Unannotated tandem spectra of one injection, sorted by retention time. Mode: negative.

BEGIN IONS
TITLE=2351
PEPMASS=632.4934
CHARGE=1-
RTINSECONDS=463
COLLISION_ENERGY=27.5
632.4915 100
281.2923 12
212.1033 11
164.0412 11
154.8359 12
91.9740 49
84.0670 10
79.0546 11
75.9431 13
END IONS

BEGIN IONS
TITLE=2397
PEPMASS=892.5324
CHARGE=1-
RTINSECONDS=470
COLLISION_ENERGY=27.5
848.5599 13
246.9046 11
173.1180 11
172.8699 11
153.8364 10
112.9871 100
91.9763 47
END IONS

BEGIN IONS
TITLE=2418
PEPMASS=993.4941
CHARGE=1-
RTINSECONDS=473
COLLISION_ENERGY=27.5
934.7797 7
857.5184 100
580.6607 8
553.2791 15
495.7218 7
391.2256 21
303.2334 49
297.0402 6
255.2336 43
241.0117 34
223.0022 8
152.9968 12
124.8596 6
91.9749 50
END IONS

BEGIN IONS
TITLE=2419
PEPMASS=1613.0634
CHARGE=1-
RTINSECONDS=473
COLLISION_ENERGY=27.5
1494.9574 24
1227.7150 22
858.5170 70
857.5190 100
558.6201 18
553.2789 28
526.6749 21
503.1341 16
491.5419 16
364.0238 15
349.6629 13
308.4940 15
303.2328 36
258.2005 13
255.2339 20
241.0134 37
162.4500 11
122.0235 9
END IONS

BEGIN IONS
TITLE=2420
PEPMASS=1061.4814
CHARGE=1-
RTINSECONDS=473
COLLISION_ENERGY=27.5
1042.8077 11
874.3654 12
857.5182 100
493.7717 10
330.9828 15
303.2321 23
255.2342 22
241.0125 17
142.8495 9
91.9776 28
END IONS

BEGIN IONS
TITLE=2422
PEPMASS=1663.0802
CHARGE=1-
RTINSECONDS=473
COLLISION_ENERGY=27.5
857.5153 100
605.5773 22
391.2253 24
329.1941 23
303.2329 47
262.5402 19
260.8684 20
242.7423 18
160.7339 14
143.1978 15
141.2842 15
138.7058 16
131.1736 15
127.7817 13
END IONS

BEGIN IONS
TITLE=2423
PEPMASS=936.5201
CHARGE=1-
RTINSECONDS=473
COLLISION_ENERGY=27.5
466.8261 12
409.4835 13
312.1635 15
271.9435 12
112.9870 100
91.9765 50
END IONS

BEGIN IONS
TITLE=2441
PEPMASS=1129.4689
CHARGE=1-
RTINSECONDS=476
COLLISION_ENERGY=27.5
968.6414 21
401.1162 18
102.3694 14
102.1595 20
91.9744 100
83.1860 16
81.7166 15
END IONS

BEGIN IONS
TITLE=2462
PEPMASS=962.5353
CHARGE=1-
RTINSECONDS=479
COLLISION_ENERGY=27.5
657.6900 4
464.8919 4
112.9871 100
109.9379 4
91.9745 31
83.9676 3
END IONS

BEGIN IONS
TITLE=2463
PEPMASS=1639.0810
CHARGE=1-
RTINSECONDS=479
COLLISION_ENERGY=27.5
883.5264 25
857.5192 100
553.2791 27
487.2580 11
480.8654 13
439.3210 11
391.2260 18
311.1949 10
303.2332 35
259.1834 10
255.2338 26
241.0126 25
198.8653 9
152.9962 9
130.7934 7
124.4591 7
123.0707 6
END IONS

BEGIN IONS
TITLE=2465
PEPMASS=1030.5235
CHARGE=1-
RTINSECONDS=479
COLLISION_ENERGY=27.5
1010.6115 7
369.8098 7
112.9873 100
91.9765 57
END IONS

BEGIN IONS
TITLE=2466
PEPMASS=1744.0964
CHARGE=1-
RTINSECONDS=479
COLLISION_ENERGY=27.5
854.0746 100
744.8823 89
718.4058 93
584.6276 93
583.0748 96
497.7979 100
414.8942 75
317.5802 66
305.3129 77
262.1789 78
207.2336 78
199.8449 62
160.2557 52
128.8954 49
120.0606 45
END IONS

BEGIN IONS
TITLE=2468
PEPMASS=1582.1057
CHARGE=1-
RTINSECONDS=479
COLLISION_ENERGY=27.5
863.5518 22
767.5579 25
641.1423 19
553.5192 22
379.5269 14
305.2467 13
280.2356 17
279.2330 100
202.4842 13
185.4093 13
182.5329 14
125.2085 11
END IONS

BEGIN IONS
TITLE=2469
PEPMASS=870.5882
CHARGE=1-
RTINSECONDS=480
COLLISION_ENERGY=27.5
852.3692 9
820.5687 10
760.2130 8
475.1367 7
434.6596 8
279.2327 20
91.9775 51
91.9713 15
89.0250 100
END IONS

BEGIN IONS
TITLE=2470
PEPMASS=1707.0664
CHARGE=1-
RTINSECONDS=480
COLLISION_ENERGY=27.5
952.5154 24
857.5204 100
805.1515 20
643.1232 23
632.3885 23
609.9359 21
361.4606 23
358.8730 21
303.2339 24
255.2323 17
175.3810 14
161.1894 12
154.9229 11
140.0702 10
121.6658 11
END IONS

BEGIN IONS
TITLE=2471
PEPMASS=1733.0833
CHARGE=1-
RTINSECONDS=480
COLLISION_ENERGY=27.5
1609.8112 21
884.5376 49
883.5361 100
852.6848 16
419.8511 13
303.2332 24
284.1459 11
281.2488 18
262.6775 11
220.9309 11
137.1889 10
129.0513 10
122.1813 9
END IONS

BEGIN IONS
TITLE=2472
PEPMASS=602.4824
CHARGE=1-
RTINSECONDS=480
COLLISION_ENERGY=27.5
602.4825 100
587.0316 7
286.0833 7
138.8686 7
105.8659 6
91.9737 16
66.9455 6
50.9113 4
END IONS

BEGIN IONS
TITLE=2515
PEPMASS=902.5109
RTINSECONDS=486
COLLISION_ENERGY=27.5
834.5242 100
391.2271 16
306.2539 12
305.2428 13
304.2370 23
303.2346 15
280.2368 12
279.2327 27
256.2380 16
255.2362 16
241.0137 26
223.0032 13
91.9764 46
END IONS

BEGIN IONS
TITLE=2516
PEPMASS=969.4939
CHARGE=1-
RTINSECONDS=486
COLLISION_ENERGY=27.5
959.3621 14
956.8031 14
833.5175 100
786.8985 15
724.6980 17
284.8712 13
279.2327 22
255.2337 34
241.0130 27
213.2627 12
191.8833 12
112.9871 37
91.9772 89
86.9398 14
70.9983 10
END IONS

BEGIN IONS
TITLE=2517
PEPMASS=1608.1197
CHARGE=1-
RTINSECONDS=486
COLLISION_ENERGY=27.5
859.4616 17
766.5469 25
735.8946 15
568.0245 13
433.7404 12
432.5303 15
301.6131 12
279.2331 100
255.4395 12
185.7663 10
184.0300 10
177.6286 10
130.9862 8
117.6494 7
END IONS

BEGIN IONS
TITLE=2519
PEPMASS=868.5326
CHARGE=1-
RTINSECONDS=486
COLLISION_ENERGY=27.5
603.0691 14
515.3377 14
112.9869 100
91.9776 56
END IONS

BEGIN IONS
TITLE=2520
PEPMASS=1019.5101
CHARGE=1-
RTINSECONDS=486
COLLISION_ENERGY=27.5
996.1396 27
883.5403 100
807.1508 25
579.6237 25
550.9077 22
422.0218 22
303.2335 36
303.1127 21
281.2484 59
241.0123 48
199.9293 23
198.8715 25
163.1237 22
152.9971 22
98.8930 23
94.1016 17
91.9746 93
END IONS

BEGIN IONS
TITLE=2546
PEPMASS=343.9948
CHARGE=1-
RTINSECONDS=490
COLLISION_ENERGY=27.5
343.9989 51
300.0052 100
256.0157 33
103.9219 33
91.9774 40
91.9726 34
END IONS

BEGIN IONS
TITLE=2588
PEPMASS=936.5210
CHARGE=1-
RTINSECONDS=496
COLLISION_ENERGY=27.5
810.4617 6
655.6057 5
586.7271 5
543.1466 6
522.8052 5
509.5901 5
501.2774 6
354.0056 5
315.9056 5
112.9872 100
91.9764 25
END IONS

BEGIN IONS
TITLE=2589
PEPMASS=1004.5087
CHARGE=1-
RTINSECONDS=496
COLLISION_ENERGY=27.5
544.5173 7
448.4576 7
316.3348 7
180.9732 7
112.9869 100
91.9794 9
91.9739 20
END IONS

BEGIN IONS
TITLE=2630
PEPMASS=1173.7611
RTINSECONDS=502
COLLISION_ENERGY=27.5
1173.7594 100
1161.8772 9
910.4952 9
759.2548 9
753.9142 8
257.1547 10
91.9773 24
91.9712 12
END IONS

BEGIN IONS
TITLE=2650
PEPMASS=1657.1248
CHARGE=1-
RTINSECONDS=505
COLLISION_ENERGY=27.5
1366.3112 4
791.5402 31
790.5425 34
481.3154 8
480.3105 21
330.5168 3
328.2366 28
327.2333 100
284.2466 9
283.2430 37
256.2364 13
255.2332 75
229.1967 9
224.0710 5
168.0444 6
END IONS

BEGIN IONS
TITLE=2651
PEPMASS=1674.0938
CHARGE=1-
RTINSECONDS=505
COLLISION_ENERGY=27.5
1580.8666 100
1326.2142 97
1115.9150 97
638.3677 69
497.5334 70
435.1679 61
408.6836 67
361.7034 59
352.3143 64
241.5670 50
214.8441 60
163.3509 53
148.5891 40
END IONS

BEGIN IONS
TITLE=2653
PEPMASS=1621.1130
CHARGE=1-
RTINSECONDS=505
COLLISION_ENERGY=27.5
687.5447 100
386.8423 9
334.2999 8
327.2354 9
203.7401 7
201.3958 7
168.0439 8
164.0073 6
153.5796 6
144.7722 6
132.9080 5
132.2806 5
115.0140 5
112.9871 65
END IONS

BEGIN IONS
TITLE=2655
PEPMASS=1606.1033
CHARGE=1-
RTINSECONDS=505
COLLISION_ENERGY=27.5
1063.7495 25
790.5369 32
760.5884 22
745.9434 21
740.5280 36
680.9447 20
520.3632 22
327.2310 56
305.2482 20
283.2417 25
277.2178 83
274.8999 20
255.2329 100
131.2822 12
END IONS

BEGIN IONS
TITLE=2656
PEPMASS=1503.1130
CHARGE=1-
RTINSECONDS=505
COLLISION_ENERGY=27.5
1146.8038 10
688.5485 60
687.5451 100
372.5901 10
345.6366 11
291.3363 10
277.2182 11
246.7646 11
183.9639 10
168.0438 18
148.7374 10
END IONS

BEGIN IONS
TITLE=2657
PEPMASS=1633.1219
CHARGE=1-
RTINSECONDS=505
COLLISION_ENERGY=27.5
766.5346 54
611.4650 59
362.4554 46
327.2337 100
279.2326 70
277.2169 79
264.0013 40
232.2306 36
224.1735 42
194.8314 35
153.3492 30
152.5131 29
END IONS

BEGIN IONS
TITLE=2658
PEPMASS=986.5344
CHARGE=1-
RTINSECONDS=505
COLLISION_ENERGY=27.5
959.1487 13
344.8863 11
313.2707 12
288.9222 10
221.2825 11
112.9872 91
103.8766 13
91.9746 100
END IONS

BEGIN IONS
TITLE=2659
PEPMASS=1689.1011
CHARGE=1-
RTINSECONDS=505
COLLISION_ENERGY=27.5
1272.7354 89
707.2076 84
687.5450 100
408.5714 66
395.5911 59
293.4456 58
255.7631 58
233.6204 51
228.0516 53
178.1989 49
154.0424 50
124.9649 44
END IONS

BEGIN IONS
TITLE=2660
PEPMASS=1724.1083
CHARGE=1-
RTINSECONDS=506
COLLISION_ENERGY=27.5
1488.0515 97
998.2712 100
442.3481 67
429.6490 69
417.9841 78
393.2883 71
327.2326 81
284.0475 63
255.7004 75
129.0776 44
END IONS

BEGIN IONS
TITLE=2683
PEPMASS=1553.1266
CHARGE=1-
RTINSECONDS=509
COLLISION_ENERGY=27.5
688.5489 72
687.5457 100
327.2325 7
255.2337 6
168.0439 13
END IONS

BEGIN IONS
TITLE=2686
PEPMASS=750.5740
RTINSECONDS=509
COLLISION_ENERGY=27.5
690.5302 12
452.2788 3
255.2332 100
227.2022 92
168.0441 9
END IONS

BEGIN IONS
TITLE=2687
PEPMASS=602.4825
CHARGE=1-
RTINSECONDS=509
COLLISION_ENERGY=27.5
602.4833 100
568.2748 3
430.5098 3
419.0865 3
397.1648 4
332.6893 3
266.8938 3
114.0490 2
91.9774 18
91.9709 6
66.9452 5
66.9415 2
55.8963 2
END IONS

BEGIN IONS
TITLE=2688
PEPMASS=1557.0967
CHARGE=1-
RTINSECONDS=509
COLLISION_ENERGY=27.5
975.1533 15
834.9374 16
791.5455 14
691.5138 15
690.5557 15
689.5551 58
688.5452 77
687.5475 37
481.3152 13
328.2359 25
327.2331 48
283.2424 22
262.1841 10
260.3618 10
256.2377 32
255.2328 100
253.1112 12
227.2036 44
211.5827 9
176.8254 9
168.0446 19
146.2368 7
145.8785 7
143.2712 7
131.5149 7
131.0016 8
END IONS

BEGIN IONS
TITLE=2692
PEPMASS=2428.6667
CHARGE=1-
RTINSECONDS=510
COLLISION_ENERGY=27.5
1483.8173 35
807.3624 29
687.5479 100
605.8887 27
385.7557 24
207.1395 20
END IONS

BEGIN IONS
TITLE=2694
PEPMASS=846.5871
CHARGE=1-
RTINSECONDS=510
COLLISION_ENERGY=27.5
624.9429 9
476.6819 9
457.4962 10
299.2597 33
297.2439 9
281.2470 15
279.2324 100
91.9744 36
77.0845 8
71.0495 7
68.9695 7
59.0135 11
END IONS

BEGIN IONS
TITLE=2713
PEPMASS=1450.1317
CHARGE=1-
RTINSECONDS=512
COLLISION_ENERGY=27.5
687.5452 100
168.0440 11
END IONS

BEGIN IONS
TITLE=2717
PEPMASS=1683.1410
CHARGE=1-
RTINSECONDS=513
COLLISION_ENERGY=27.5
816.5555 30
791.5469 17
688.0615 14
585.6705 17
332.7925 12
328.2374 20
327.2327 100
303.2343 16
300.4443 12
283.2434 42
281.2488 29
255.2330 48
224.0713 14
205.2625 15
180.7316 10
130.5524 10
END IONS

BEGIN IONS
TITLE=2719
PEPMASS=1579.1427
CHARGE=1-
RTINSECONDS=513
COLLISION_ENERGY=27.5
1246.9945 6
688.5481 75
687.5469 100
492.8873 6
327.2326 8
283.2448 5
267.0641 4
173.3118 4
168.0437 19
147.7857 4
141.8625 3
137.2368 3
END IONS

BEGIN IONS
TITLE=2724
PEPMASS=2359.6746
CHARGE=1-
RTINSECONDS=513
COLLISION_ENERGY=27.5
2186.4282 28
1577.1769 29
1141.5117 27
912.5603 24
768.8895 21
688.5452 23
687.5457 100
492.4083 18
424.5258 18
388.5117 19
329.0193 16
312.6338 22
284.6926 14
255.2331 23
254.6580 18
187.9262 15
END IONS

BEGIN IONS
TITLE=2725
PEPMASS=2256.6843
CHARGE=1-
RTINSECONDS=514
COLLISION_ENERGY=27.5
1054.7072 18
688.5452 24
687.5466 100
457.8423 13
423.2735 15
409.3170 14
192.8113 9
END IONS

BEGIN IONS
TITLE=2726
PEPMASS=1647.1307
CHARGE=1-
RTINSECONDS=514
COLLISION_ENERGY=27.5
687.5425 100
208.6821 62
145.2173 51
144.7407 53
END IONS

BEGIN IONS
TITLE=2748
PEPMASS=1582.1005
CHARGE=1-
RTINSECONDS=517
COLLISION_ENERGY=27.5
1525.2997 35
1269.8557 30
790.5370 42
722.6179 40
716.6483 31
716.5314 35
538.7531 26
341.1110 23
327.2334 100
321.0001 24
281.2484 99
255.4512 22
255.2333 66
254.2210 28
227.2024 87
112.9871 24
109.6171 14
END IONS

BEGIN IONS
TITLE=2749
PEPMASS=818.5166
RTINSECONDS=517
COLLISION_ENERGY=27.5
671.1503 15
303.2347 11
283.2449 11
281.2484 14
175.1723 11
133.8987 13
112.9869 100
91.9740 81
END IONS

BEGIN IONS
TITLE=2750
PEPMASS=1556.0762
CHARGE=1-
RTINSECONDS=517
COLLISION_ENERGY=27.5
688.5513 62
562.0298 35
541.7410 27
330.8390 29
327.2351 40
255.2346 100
233.6831 24
227.2031 67
169.5808 21
147.6595 18
137.0325 15
112.9872 33
END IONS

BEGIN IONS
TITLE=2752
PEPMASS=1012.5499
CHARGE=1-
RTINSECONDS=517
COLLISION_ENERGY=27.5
280.3862 21
173.4879 19
112.9873 100
93.6989 18
91.9741 84
END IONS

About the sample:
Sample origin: Mus musculus
MS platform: Thermo Q Exactive Orbitrap
Treatment: vehicle
Material: blood plasma
Medium: linoleic acid-enriched diet
This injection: diet: LA; sample source: Plasma; chromatography: Reversed phase; Thermo Acclaim C30 (150 x 2.1mm,3um)
Title: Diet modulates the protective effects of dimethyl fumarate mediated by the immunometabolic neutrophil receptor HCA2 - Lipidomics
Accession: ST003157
